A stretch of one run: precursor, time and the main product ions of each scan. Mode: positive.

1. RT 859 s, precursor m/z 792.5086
184.033 11
606.589 4
607.620 27
651.577 72
705.539 4
749.505 100
750.128 4
774.461 4

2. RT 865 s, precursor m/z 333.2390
106.068 5
233.124 29
247.092 4
249.107 9
263.124 69
270.299 10
275.150 8
276.124 4
277.120 20
287.167 11
291.135 4
297.276 6
303.199 30
305.148 9
314.293 30
315.207 100
316.221 6
333.238 10

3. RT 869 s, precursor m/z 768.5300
627.553 18
708.499 14
750.573 16
751.506 100

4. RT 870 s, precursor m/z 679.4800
619.457 18
661.566 29
662.448 100
663.117 5

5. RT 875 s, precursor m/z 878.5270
229.092 11
271.018 100
343.264 6
385.266 21
403.229 8
457.318 7
498.390 5
499.189 13
517.386 6
571.344 9
612.879 6
801.497 8
842.482 10
843.470 100
860.448 8
861.634 12

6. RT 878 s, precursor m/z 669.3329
277.299 6
295.273 78
339.965 31
613.271 8
651.444 29
652.327 100

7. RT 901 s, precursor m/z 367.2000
261.146 22
269.127 7
297.122 86
303.229 4
315.133 7
331.224 54
339.206 6
367.200 100

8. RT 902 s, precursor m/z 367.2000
297.087 100
311.143 5
331.173 56
339.146 6
349.230 12

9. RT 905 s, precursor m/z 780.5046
235.058 13
279.064 6
291.176 16
335.219 8
637.320 5
719.532 7
720.528 69
762.565 7
763.503 100
764.182 4

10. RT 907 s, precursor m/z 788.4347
184.014 24
393.206 4
419.217 10
603.572 12
619.339 4
677.374 34
753.399 100

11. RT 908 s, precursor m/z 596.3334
184.042 100

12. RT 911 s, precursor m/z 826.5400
191.020 5
235.046 26
236.047 11
247.108 6
248.167 5
279.069 10
280.078 6
291.183 22
292.181 20
293.162 4
323.109 5
335.214 13
336.213 11
627.556 24
682.474 6
766.503 7
808.501 100
809.534 57

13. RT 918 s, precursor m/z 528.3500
385.264 4
386.268 16
387.257 18
485.357 100

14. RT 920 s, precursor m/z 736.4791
235.058 10
279.073 5
291.176 13
335.203 7
593.324 5
675.556 4
676.492 49
718.854 6
719.491 100

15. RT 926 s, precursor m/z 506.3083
265.138 7
407.121 4
488.404 9
489.327 87
506.314 100

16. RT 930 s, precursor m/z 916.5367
195.059 7
235.042 7
239.040 10
247.138 14
255.095 6
283.007 54
291.171 46
299.124 7
317.213 7
327.110 18
335.207 30
343.188 7
371.057 10
415.188 7
503.203 6
773.468 11
898.605 7
899.528 100

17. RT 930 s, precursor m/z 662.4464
205.065 6
247.161 4
291.174 21
335.208 14
491.294 19
550.361 11
551.345 29
573.416 5
617.429 100
618.421 4
645.401 14

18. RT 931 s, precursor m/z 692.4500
235.044 9
279.070 4
291.188 13
335.204 8
549.276 7
632.447 32
675.440 100
676.103 5

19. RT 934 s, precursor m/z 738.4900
190.992 4
235.059 17
236.062 9
237.062 6
279.069 6
280.099 5
291.178 18
292.171 17
293.165 10
335.186 9
336.222 9
337.198 5
594.331 4
595.308 9
678.510 4
720.440 11
721.471 100

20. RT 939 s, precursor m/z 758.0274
184.018 100
281.085 4
340.002 97
503.119 7
603.616 4
617.505 4
633.573 4
659.616 6
698.572 8
701.349 5
711.465 4
723.529 5
739.534 10
740.461 21
741.220 14

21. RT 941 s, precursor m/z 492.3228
363.255 6
421.297 12
422.289 10
436.234 9
456.296 5
474.299 13
475.307 100
483.693 12
492.323 4

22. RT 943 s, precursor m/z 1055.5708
361.247 25
413.262 44
502.286 64
554.276 100

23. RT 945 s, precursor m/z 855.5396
296.145 25
340.184 21
384.233 17
440.330 22
471.341 21
472.282 15
484.356 38
515.386 15
528.384 48
572.424 33
616.448 41
660.487 17
704.505 100
707.431 17
720.508 23
721.438 23
748.525 23
764.511 58

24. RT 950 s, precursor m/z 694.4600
191.036 4
235.046 14
236.054 9
237.061 5
279.087 5
280.094 5
291.175 15
292.178 16
293.194 10
335.221 7
336.219 9
337.222 8
550.278 5
551.278 11
676.566 7
677.480 100

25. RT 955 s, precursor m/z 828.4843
194.988 12
235.071 9
239.015 13
247.144 17
255.119 7
273.156 7
279.088 6
283.049 67
289.201 7
291.177 70
299.158 9
317.199 10
327.069 20
335.210 37
371.068 9
415.119 7
685.320 20
811.434 100

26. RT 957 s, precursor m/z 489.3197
191.036 5
209.056 16
265.118 100
375.242 10
400.897 4
415.180 18
419.294 43
427.825 8
433.188 35
443.245 5
445.271 7
453.355 9
471.277 32
472.371 18

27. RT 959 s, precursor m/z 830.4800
235.112 10
240.989 10
247.130 20
283.026 27
284.040 12
285.033 51
289.200 8
291.176 72
292.168 24
317.259 9
327.067 11
329.065 16
335.204 40
336.208 14
686.335 8
687.336 20
812.476 74
813.484 100

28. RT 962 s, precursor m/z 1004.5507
251.209 8
493.236 45
494.317 37
535.404 13
536.405 27
777.441 47
778.454 100
819.543 21
820.485 66
832.942 8
838.641 9
905.314 10
949.399 7
959.489 9
969.632 8
970.627 8
987.519 44
988.565 54

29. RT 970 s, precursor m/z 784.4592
194.992 12
235.088 9
238.967 13
247.147 18
255.110 7
279.161 6
283.045 70
289.228 6
291.193 78
299.132 7
317.216 9
327.049 25
335.217 42
371.109 9
415.108 8
459.210 5
641.288 30
767.450 100

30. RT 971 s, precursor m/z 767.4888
296.162 45
340.204 30
384.240 25
427.305 21
440.331 47
471.336 36
472.310 20
484.340 47
515.340 24
528.405 56
572.443 22
616.457 100
632.462 18
633.412 24
660.474 21
676.495 54
704.469 19
750.497 23

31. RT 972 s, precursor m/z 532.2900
389.261 24
390.251 58
391.248 100
486.342 8

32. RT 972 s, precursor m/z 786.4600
184.025 42
197.010 9
235.136 9
240.999 13
247.154 20
283.035 20
284.077 12
285.029 54
291.185 71
292.173 21
317.191 8
329.068 16
335.205 40
336.228 11
642.348 9
643.321 26
768.466 47
769.429 100

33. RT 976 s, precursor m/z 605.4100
235.072 14
236.065 4
279.083 6
291.203 14
292.186 9
335.224 10
336.222 7
461.245 17
462.244 15
587.419 33
588.417 100

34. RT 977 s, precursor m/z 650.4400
190.995 6
235.027 16
236.041 8
279.039 9
291.168 14
292.165 17
293.155 6
335.153 7
336.191 10
453.207 30
505.256 5
506.239 14
507.322 9
590.394 5
615.320 9
632.444 54
633.424 100
650.434 8

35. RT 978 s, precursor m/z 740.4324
150.935 12
194.962 13
235.128 7
238.992 12
247.147 16
255.100 7
279.167 7
283.022 58
291.174 73
317.220 7
327.037 19
335.201 40
371.090 8
415.107 6
597.275 41
599.489 9
722.678 11
723.403 100

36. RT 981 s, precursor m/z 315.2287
89.069 14
117.046 100
121.030 12
133.043 44
165.054 50
177.065 15
187.078 12
193.090 14
195.070 7
209.091 80
221.099 6
227.100 13
245.111 33
253.079 7
259.109 9
269.148 5
271.145 11
297.184 36

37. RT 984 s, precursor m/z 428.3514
243.103 16
271.109 8
285.136 5
297.885 5
299.047 100
309.204 5
318.900 6
340.948 18
353.307 5
355.208 91
372.177 5
382.203 28
392.349 6
393.359 8
397.372 33
410.326 41
411.234 36

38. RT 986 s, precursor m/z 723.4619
239.123 20
296.183 53
310.201 21
340.215 40
384.251 19
427.281 27
428.297 22
440.337 43
471.361 36
484.375 53
515.329 35
528.399 23
572.439 100
589.377 22
616.457 20
632.446 47
660.449 25
706.497 31

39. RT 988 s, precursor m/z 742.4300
121.065 11
133.085 6
147.080 5
151.015 22
152.018 5
153.012 100
153.048 6
165.091 12
197.039 5
247.205 25
291.231 32

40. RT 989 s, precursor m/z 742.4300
152.965 15
196.982 9
235.135 8
240.998 11
247.177 14
255.105 5
279.172 7
283.006 8
284.070 5
285.030 46
291.180 60
292.238 8
317.232 5
329.146 17
335.232 32
373.112 9
599.278 31
725.412 100

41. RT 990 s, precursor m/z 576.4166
102.128 81
120.966 100
149.023 56
164.009 76
168.921 28
183.036 32
325.388 32
365.870 34
378.382 35
435.244 73
502.251 73
538.271 68
558.318 42

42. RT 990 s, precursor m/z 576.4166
288.355 12
405.240 12
435.278 27
461.321 12
475.383 7
487.268 10
489.304 7
520.289 19
523.316 9
530.399 24
531.378 48
532.469 11
533.233 100
534.252 14
540.359 9
541.347 12
558.289 61
559.365 74

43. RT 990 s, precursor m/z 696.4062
121.065 10
151.015 100
151.052 4
152.019 19
165.091 11
195.041 7
247.205 12
248.209 11
291.231 13
292.235 15
340.007 5
591.270 7

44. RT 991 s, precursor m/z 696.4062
150.933 12
283.022 20
284.026 8
291.192 10
292.216 21
305.281 12
323.269 66
327.161 5
328.144 5
335.242 8
336.292 11
340.014 14
553.337 7
554.252 24
591.324 12
599.587 9
679.496 21
680.373 100

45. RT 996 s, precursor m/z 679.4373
239.103 19
283.087 17
296.130 55
340.204 32
384.226 24
396.280 18
427.295 27
440.328 50
471.289 37
484.374 17
515.332 32
528.389 95
531.306 49
572.401 16
588.398 36
603.333 17
616.380 19
662.464 100

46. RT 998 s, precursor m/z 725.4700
296.175 36
297.155 36
341.183 30
364.311 68
365.242 61
441.320 32
442.302 48
473.365 31
486.369 51
573.441 32
574.431 100
590.475 30
627.593 32
634.434 63
662.503 41
666.496 43
707.485 54
708.430 46

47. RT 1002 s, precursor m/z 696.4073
150.955 31
165.089 7
194.977 11
209.059 9
235.092 8
238.981 11
247.171 13
253.090 6
255.095 6
279.095 7
283.046 62
291.188 77
317.221 10
327.045 22
335.224 40
371.113 9
553.235 63
679.402 100

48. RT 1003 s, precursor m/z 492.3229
422.312 7
435.312 5
436.205 24
474.254 14
475.280 100
483.940 7

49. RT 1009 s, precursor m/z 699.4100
152.939 28
153.947 7
197.011 8
240.999 8
247.176 6
248.167 9
285.064 36
286.057 16
291.197 29
292.201 41
329.075 13
330.073 7
335.234 14
336.222 21
555.246 17
556.259 41
681.301 7
682.404 100

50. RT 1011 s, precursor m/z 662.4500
160.988 6
205.021 7
209.026 6
235.048 12
247.114 9
249.030 27
255.078 5
279.129 8
291.168 50
293.088 11
305.162 9
317.185 6
335.190 25
337.141 5
505.198 7
519.237 28
644.518 7
645.412 100

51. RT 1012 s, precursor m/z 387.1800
270.260 31
271.289 8
313.201 4
317.184 5
327.311 5
331.165 81
341.234 7
351.201 100
352.182 8
359.207 4
368.330 9
369.261 41

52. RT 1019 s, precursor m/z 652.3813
150.929 39
165.029 11
184.005 7
194.988 10
209.044 16
238.996 12
247.138 11
253.043 8
259.116 15
283.031 52
291.188 56
297.091 6
317.205 7
327.039 22
335.208 40
509.209 100
634.475 7
635.367 90

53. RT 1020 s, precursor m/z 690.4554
183.994 22
305.215 9
349.208 7
505.336 23
543.331 11
549.534 15
556.356 7
561.361 8
570.404 7
587.407 40
592.508 13
599.439 20
617.395 41
629.280 7
655.388 26
660.487 8
672.265 100
673.414 69

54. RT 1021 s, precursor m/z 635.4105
239.125 20
252.131 21
296.176 50
310.195 20
340.213 41
383.271 18
396.289 29
427.309 29
441.330 33
471.331 70
484.353 100
487.308 35
528.380 19
544.385 32
559.364 28
572.413 23
617.450 48
618.437 93

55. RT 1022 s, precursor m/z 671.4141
259.131 21
379.207 11
615.379 49
633.370 17
635.427 11
653.468 100
654.414 8

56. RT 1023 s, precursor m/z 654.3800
150.942 30
152.946 36
209.069 22
233.120 29
259.126 44
283.034 27
285.041 46
291.198 68
292.180 27
329.073 20
335.229 45
509.230 23
510.216 59
511.205 100
597.349 52
598.348 30
636.378 71
637.377 90

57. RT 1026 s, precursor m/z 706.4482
183.985 12
235.050 11
279.087 6
291.180 6
305.199 14
349.231 8
549.247 8
599.365 4
615.385 5
633.362 7
637.418 17
655.369 16
671.438 16
688.407 8
689.457 100

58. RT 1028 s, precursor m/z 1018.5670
265.146 6
493.244 46
549.328 46
777.426 100
778.198 5
833.494 76
1000.329 6
1001.587 30

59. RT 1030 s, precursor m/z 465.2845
237.127 7
353.227 15
391.275 10
409.256 7
419.256 6
437.281 100
447.298 18

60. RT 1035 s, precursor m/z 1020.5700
265.211 9
266.160 7
493.285 18
494.316 29
495.316 24
549.357 14
550.285 28
551.393 17
777.467 9
778.464 47
779.415 100
833.468 5
834.544 25
835.543 71
1002.596 12
1003.517 47

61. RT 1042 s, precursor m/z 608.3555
150.939 21
165.027 9
194.996 5
209.045 8
238.993 6
247.149 4
253.079 7
283.051 29
291.181 27
327.057 7
335.213 12
465.168 100
591.314 43

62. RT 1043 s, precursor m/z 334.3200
122.064 33
123.074 11
284.304 7
285.315 100
286.310 7
297.292 4
315.324 59

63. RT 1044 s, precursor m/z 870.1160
339.947 16
496.068 100
514.114 8
852.642 7
853.342 35

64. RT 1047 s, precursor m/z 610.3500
121.065 35
147.080 10
151.015 22
152.019 5
153.013 100
165.091 19
247.205 29
291.231 16

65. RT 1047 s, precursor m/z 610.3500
150.947 4
152.974 23
165.032 10
197.027 4
209.052 9
241.015 5
253.047 6
285.031 30
291.184 29
329.046 5
335.225 13
355.039 6
466.211 12
467.183 100
592.366 6
593.335 48

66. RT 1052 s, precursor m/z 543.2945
175.065 11
203.073 9
219.060 8
221.067 100
249.088 8
267.111 21
277.101 14
295.147 8
347.207 20
349.156 10
377.204 8
395.246 17
437.193 35
473.356 20
487.153 17
525.350 25
526.332 11
534.897 50

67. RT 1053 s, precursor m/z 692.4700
183.994 21
291.148 5
545.357 6
563.294 15
600.351 8
601.343 34
615.367 4
618.386 23
619.366 100
657.431 31
674.383 21
675.421 62

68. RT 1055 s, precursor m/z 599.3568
221.057 16
323.148 5
347.209 5
395.216 10
437.259 37
543.287 100
581.258 8
582.353 5

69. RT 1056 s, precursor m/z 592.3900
239.089 14
296.150 34
297.152 28
335.177 13
384.242 16
427.307 13
428.293 50
440.297 19
441.315 100
444.237 13
457.297 12
458.252 18
485.369 15
486.351 30
501.349 17
516.351 48
529.344 24
575.343 20

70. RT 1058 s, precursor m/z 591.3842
208.117 10
239.127 18
252.148 10
296.182 51
334.147 16
339.230 9
383.278 19
427.299 51
440.327 100
443.265 16
457.272 17
471.309 10
484.384 11
485.357 28
500.353 17
515.329 47
528.347 20
574.380 22

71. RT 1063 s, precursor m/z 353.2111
175.091 5
227.092 12
241.073 10
261.170 4
269.118 13
279.174 5
283.124 14
291.190 4
293.249 4
297.116 100
307.248 4
309.315 6
311.261 5
315.213 24
317.230 7
325.191 14
335.249 70
336.271 30

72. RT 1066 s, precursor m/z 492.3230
419.258 9
436.264 21
457.364 4
474.357 15
475.301 100
475.917 6
483.728 4

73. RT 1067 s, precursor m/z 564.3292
150.924 14
209.051 9
283.043 10
291.191 6
335.226 5
421.137 100
547.292 24

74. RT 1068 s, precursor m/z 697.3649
283.067 4
291.203 5
292.265 5
305.237 14
323.304 84
339.972 21
573.458 14
574.399 47
599.594 14
612.433 6
638.460 4
641.405 21
667.513 4
679.519 26
680.361 100

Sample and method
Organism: Homo sapiens
Acquired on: LTQ Orbitrap Velos
Preparation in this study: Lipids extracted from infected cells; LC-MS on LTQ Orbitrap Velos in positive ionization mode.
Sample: material: cells; strain: 2B4; dose: MOI 5; treatment: icSARS-CoV delta ORF6 mutant infection; time: 36 h post-infection; method: lipidomics, positive ionization, LTQ Orbitrap Velos
Data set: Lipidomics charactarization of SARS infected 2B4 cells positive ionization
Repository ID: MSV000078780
